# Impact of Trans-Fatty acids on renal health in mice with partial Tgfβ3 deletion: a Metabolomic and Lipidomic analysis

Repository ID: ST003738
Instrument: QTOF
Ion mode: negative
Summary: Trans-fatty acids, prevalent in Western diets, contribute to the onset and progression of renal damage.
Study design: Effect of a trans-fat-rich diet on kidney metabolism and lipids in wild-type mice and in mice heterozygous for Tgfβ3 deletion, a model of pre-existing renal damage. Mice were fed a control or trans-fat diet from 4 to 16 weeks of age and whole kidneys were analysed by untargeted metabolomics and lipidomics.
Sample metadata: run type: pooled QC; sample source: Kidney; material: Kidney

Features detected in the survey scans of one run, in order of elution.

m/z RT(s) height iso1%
203.941 1452 1.2e3 -
152.901 1452 1.1e3 -
170.912 1452 9.0e2 -
178.953 1454 1.2e3 -
398.886 1454 1.1e3 -
318.979 1454 9.4e2 -
1024.936 1457 1.0e3 -
180.905 1458 1.6e3 -
129.945 1459 1.5e3 -
182.898 1460 9.6e2 -
294.887 1461 9.2e2 -
233.946 1462 1.0e3 -
299.933 1462 1.0e3 -
135.909 1464 2.6e3 -
322.890 1464 1.1e3 -
375.951 1464 1.0e3 -
204.941 1465 2.4e3 -
143.937 1465 1.4e3 -
191.931 1465 1.1e3 -
371.900 1466 1.0e3 -
202.941 1468 2.1e3 -
137.905 1468 9.5e2 -
103.950 1468 9.1e2 -
143.961 1469 9.2e2 -
165.979 1470 9.0e2 -
135.902 1471 2.3e3 -
366.904 1471 9.0e2 -
306.916 1472 9.6e2 -
155.915 1472 9.0e2 -
118.943 1472 8.9e2 -
742.957 1473 1.1e3 -
322.893 1473 9.9e2 -
180.900 1474 2.3e3 -
94.919 1475 1.3e3 -
200.940 1475 1.3e3 -
166.924 1475 1.2e3 -
1144.925 1476 2.5e3 -
473.285 1476 1.4e3 -
200.986 1476 1.0e3 -
193.992 1479 9.7e2 -
